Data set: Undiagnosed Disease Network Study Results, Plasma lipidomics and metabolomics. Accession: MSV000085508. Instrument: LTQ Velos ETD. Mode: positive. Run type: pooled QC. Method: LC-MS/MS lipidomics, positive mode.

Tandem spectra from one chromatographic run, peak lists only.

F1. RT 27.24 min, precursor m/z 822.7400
521.491/12
522.462/25
523.480/57
524.469/100
525.466/95
547.472/22
548.469/77
549.448/92
550.454/28
551.453/32
552.522/6
553.483/6
575.495/12
576.532/48
577.487/71
578.552/12
579.489/18
605.588/6
787.698/5
805.690/21

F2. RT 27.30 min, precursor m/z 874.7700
574.507/11
575.500/18
576.523/28
577.503/32
578.496/10
579.495/9
599.468/7
600.507/25
601.499/32
602.529/5
603.524/6
839.730/11
857.051/10
857.740/100

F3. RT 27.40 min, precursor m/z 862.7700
561.442/13
562.432/44
563.421/63
564.471/69
565.427/65
574.527/8
575.434/17
576.446/29
577.428/35
587.417/9
588.423/38
589.433/48
590.430/11
591.441/13
601.442/11
602.477/47
603.445/56
827.644/14
844.850/9
845.672/100

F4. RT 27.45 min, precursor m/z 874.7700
550.502/6
551.513/7
552.539/4
573.513/5
574.520/14
575.525/26
576.543/21
577.531/40
578.529/35
579.521/37
599.503/5
600.521/22
601.505/34
602.500/5
603.541/7
839.677/15
857.689/100

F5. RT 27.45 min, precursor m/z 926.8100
575.463/5
576.473/10
577.491/15
578.466/18
579.452/12
602.485/9
603.468/11
604.500/16
605.507/11
625.493/7
626.488/21
627.477/17
628.466/7
629.505/5
651.495/9
652.514/24
653.483/20
891.713/6
908.711/48
909.696/100

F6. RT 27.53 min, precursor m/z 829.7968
95.085/6
109.101/4
225.221/10
272.296/8
523.472/44
570.547/100

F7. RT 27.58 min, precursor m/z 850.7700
549.529/29
550.523/100
551.483/100
575.512/15
576.504/61
577.496/77
578.492/43
579.500/48
603.549/5
604.512/14
605.528/22
833.661/34

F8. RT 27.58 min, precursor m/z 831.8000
523.427/11
524.417/37
525.414/35
549.478/9
570.522/26
571.514/86
572.478/100
575.508/18
577.533/7
603.492/5
814.673/10

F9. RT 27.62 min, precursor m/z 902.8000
601.541/32
602.550/95
603.525/100
604.519/41
605.544/39
867.732/9
884.736/13
885.764/78

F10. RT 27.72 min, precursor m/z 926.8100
577.539/8
578.564/15
579.563/7
599.507/10
601.560/16
603.555/26
604.573/4
627.583/57
629.579/25
891.782/11
909.015/10
909.813/100

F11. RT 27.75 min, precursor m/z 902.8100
578.478/5
579.527/4
600.476/10
601.521/28
602.510/66
603.520/73
604.515/36
605.516/36
628.535/6
629.503/7
867.768/12
884.773/13
885.737/100

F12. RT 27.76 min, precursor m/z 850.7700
549.483/10
550.491/25
551.505/47
552.481/61
553.451/58
575.508/22
576.500/76
577.468/100
578.481/18
579.501/21
605.509/6
833.672/15

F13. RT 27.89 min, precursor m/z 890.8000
576.492/7
577.455/8
588.570/5
589.489/28
590.513/86
591.496/100
592.498/57
593.479/60
601.508/21
602.501/72
603.486/79
604.471/28
605.459/29
616.543/14
617.502/17
855.744/11
872.751/11
873.712/99

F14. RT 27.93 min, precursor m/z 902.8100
552.509/5
553.555/4
577.479/23
578.470/60
579.466/49
580.487/6
581.519/5
600.487/7
601.474/22
602.515/36
603.488/100
604.484/20
605.468/25
606.515/6
607.578/7
627.519/4
628.512/16
629.454/20
867.699/14
884.858/16
885.720/87

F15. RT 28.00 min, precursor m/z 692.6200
369.289/39
370.293/100
371.275/49
674.506/11
675.573/41

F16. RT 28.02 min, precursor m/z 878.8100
577.524/32
578.486/100
579.449/92
603.477/15
604.473/48
605.447/58
861.029/4
861.705/18

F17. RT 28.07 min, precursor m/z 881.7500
577.516/12
579.549/6
580.541/9
581.527/7
599.511/91
600.483/4
603.536/7
606.551/4
607.538/4
625.517/65
881.750/100

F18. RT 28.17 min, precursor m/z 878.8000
576.448/9
577.475/38
578.461/95
579.445/100
580.442/9
581.448/10
603.472/15
604.481/55
605.465/62
861.653/20

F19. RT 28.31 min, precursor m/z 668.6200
369.355/56
370.304/100
371.312/60
651.544/14

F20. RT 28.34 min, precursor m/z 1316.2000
565.230/7
719.370/5
825.988/11
955.741/34
1183.760/56
1184.900/8
1211.559/5
1231.230/16
1269.591/12
1297.370/24
1298.082/100
1298.913/63

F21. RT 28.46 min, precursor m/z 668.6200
369.389/37
370.356/100
371.362/76
651.714/9

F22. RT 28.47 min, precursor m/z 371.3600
135.062/36
136.073/35
147.096/33
148.088/34
149.042/29
150.052/28
161.197/39
162.100/56
163.119/28
175.124/26
176.097/33
190.230/36
203.151/25
204.193/47
205.234/29
206.203/23
216.143/41
217.222/30
219.209/24
230.212/34
234.230/49
235.231/27
243.169/30
244.204/100
245.206/57
246.232/26
248.246/26
258.213/42
259.243/49
260.244/53
261.327/41
274.239/48
275.282/31
288.273/42
289.347/49
315.307/23

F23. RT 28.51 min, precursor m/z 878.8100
551.531/11
577.666/99
578.660/27
579.497/81
580.389/13
604.918/5
605.594/100
606.440/17
861.700/9

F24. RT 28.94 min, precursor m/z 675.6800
305.230/89
306.240/100
307.320/46
369.352/16
370.363/7
371.396/7
657.598/10

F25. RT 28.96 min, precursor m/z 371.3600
135.026/36
136.030/26
147.009/39
148.061/36
149.055/38
150.073/33
161.051/36
162.035/48
163.056/24
175.085/28
176.082/24
189.091/23
190.080/43
203.105/31
204.104/39
205.126/34
215.098/26
216.107/40
217.094/24
220.157/25
230.157/37
233.142/24
234.169/42
235.163/24
243.147/42
244.154/100
245.169/51
258.166/58
259.199/50
260.180/67
261.181/34
274.165/48
275.193/35
288.211/53
289.178/51
314.323/22

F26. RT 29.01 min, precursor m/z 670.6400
177.103/5
230.137/6
234.010/7
243.277/5
283.176/14
301.252/8
303.165/100
329.184/6
333.198/9
344.847/6
369.342/38
370.311/71
371.271/38
374.174/5
382.369/5
417.398/4
422.100/4
427.274/6
451.282/11
487.063/4
509.803/6
536.518/7
539.335/7
541.256/6
555.356/43
556.603/6
559.350/4
561.367/7
596.088/6
607.223/7
609.833/12
610.446/9
625.454/5
627.605/8
652.474/32
653.448/48

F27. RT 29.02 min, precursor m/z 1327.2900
449.293/28
464.106/20
515.265/14
650.506/50
655.293/9
657.192/40
674.588/37
675.694/100
721.410/60
809.371/54
964.281/18
1117.066/23
1135.938/27
1136.628/29
1139.962/15
1141.718/22
1147.801/30
1165.045/41
1233.134/22
1237.867/85
1267.396/55
1271.190/10
1276.471/7
1277.921/33
1291.191/65
1294.124/42
1310.269/61

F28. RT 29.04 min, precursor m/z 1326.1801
385.262/59
533.765/26
649.293/21
770.848/12
934.784/46
967.131/19
1023.762/12
1036.167/12
1076.617/29
1119.749/89
1135.975/19
1189.794/25
1263.197/50
1267.920/23
1269.946/22
1295.049/30
1296.201/65
1308.342/100
1313.847/71
1322.737/51

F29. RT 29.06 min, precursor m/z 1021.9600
287.220/9
367.232/7
369.290/87
370.268/100
371.266/37
637.562/7
650.573/19
651.574/29
652.561/44
653.540/46
664.644/9
665.673/8
690.620/14
691.622/18
692.646/8
693.674/7
697.674/7
698.674/12
699.605/19
704.808/11
705.612/11
718.592/9
719.648/7
725.732/10
732.641/23
733.627/24
737.729/9
738.653/31
739.641/45
744.599/9
745.659/13
759.747/8
812.806/10
813.642/8
815.592/7
1003.889/12

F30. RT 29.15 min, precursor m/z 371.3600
135.053/33
136.063/47
146.964/40
148.059/39
149.149/33
150.067/27
161.075/36
162.143/66
163.143/29
176.125/31
190.125/58
191.169/31
203.256/35
204.113/38
205.241/38
216.113/38
217.135/29
219.244/30
221.166/27
230.212/42
233.260/30
234.175/58
235.195/46
243.210/28
244.197/100
245.180/60
258.289/50
259.247/63
260.233/47
261.219/60
273.335/27
274.270/36
275.291/40
287.210/28
288.298/52
289.264/60

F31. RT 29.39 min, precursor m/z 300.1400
73.989/7
88.105/10
126.134/11
157.154/8
170.032/10
171.038/9
194.154/10
195.134/19
196.100/7
196.961/6
204.842/6
206.183/13
237.268/12
240.164/12
244.144/30
245.254/10
247.229/10
255.303/8
257.152/12
265.275/6
274.986/37
282.295/100
283.189/54

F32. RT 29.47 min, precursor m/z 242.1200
98.028/13
123.085/8
128.075/5
141.924/9
143.116/5
156.024/9
164.078/10
168.056/4
169.017/38
181.015/7
181.977/78
183.026/7
193.903/7
196.026/17
197.127/9
199.121/15
200.114/18
206.178/7
207.126/9
213.117/6
214.182/7
224.166/100
225.124/27

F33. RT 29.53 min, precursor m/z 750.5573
283.153/23
321.149/26
345.309/18
381.275/19
397.447/29
417.171/17
438.927/19
488.382/21
531.419/17
536.379/19
544.416/20
555.919/33
560.376/18
564.379/19
614.313/42
615.231/23
620.376/20
626.572/48
630.729/21
632.457/19
663.278/56
664.427/19
665.277/66
676.553/47
688.092/18
689.527/32
690.509/67
692.291/64
692.893/32
704.537/20
713.557/17
714.587/36
715.593/47
731.664/24
732.613/100
733.453/45

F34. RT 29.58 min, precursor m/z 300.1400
128.028/12
168.082/12
176.984/13
203.966/5
222.200/5
223.257/5
223.927/4
240.272/25
241.080/5
241.947/8
245.090/6
254.224/15
271.214/5
272.283/9
282.281/15
283.210/100

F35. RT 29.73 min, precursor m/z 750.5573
369.234/11
380.258/16
387.212/18
388.041/12
419.383/13
462.187/13
470.810/15
492.326/16
519.357/16
558.347/15
575.557/13
590.395/20
614.447/20
615.211/23
620.387/18
626.557/37
632.727/14
635.887/20
662.250/17
663.487/36
665.418/27
670.749/12
676.468/21
689.719/23
690.539/38
692.295/63
696.442/11
704.528/11
714.087/26
714.953/13
715.585/15
716.255/21
725.753/18
731.386/15
732.477/100
733.574/57

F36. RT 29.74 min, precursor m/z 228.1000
98.047/14
100.120/7
101.106/9
107.954/15
109.074/15
111.082/4
114.053/6
118.958/5
122.091/9
122.953/4
127.037/10
129.054/7
130.058/7
139.920/9
168.052/80
169.061/55
169.991/61
171.044/6
175.114/14
182.198/12
185.135/17
186.183/18
187.107/38
191.117/10
192.161/29
193.164/41
200.104/8
210.144/100
211.106/90

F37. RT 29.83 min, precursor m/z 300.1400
69.044/6
106.965/9
122.935/9
129.891/9
139.048/13
154.060/11
157.177/18
167.942/7
170.920/6
181.082/9
199.960/9
201.179/14
214.237/10
215.156/5
215.929/7
225.258/13
240.255/6
242.288/25
245.035/7
259.277/7
268.164/13
282.276/44
283.154/100

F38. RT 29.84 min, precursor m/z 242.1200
71.057/11
97.129/5
98.075/9
108.140/7
114.051/8
124.063/4
138.973/4
140.181/9
143.169/4
155.019/6
165.174/5
168.156/6
169.076/19
172.212/7
182.062/100
183.097/19
184.216/19
196.121/21
197.138/11
197.945/5
200.128/20
201.067/6
205.259/5
206.101/13
207.228/6
213.126/8
214.265/7
223.182/22
224.104/77
225.286/38

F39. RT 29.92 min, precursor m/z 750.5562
321.117/8
370.717/10
380.170/14
444.196/9
448.124/11
492.342/14
545.492/8
547.400/9
604.312/12
614.447/18
615.051/15
618.413/17
619.422/10
620.417/23
626.495/20
636.559/9
655.135/8
662.427/29
663.427/13
665.329/27
674.388/8
676.428/11
687.220/11
688.555/11
689.647/8
690.532/53
691.265/9
692.330/36
693.475/12
704.306/10
714.807/14
715.647/20
720.740/13
723.609/10
732.404/100
733.347/52

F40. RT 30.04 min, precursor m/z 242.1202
84.100/6
98.026/4
113.079/12
121.066/8
123.120/5
137.968/8
141.036/5
142.128/13
142.996/13
164.132/7
165.004/5
169.169/23
170.964/4
178.134/8
182.071/99
183.145/38
184.239/13
186.177/10
194.250/6
195.136/4
196.104/11
197.204/5
197.980/5
200.196/51
206.129/8
207.158/12
208.215/6
210.121/6
211.951/4
214.157/7
223.163/18
224.061/100
225.142/36
227.143/7
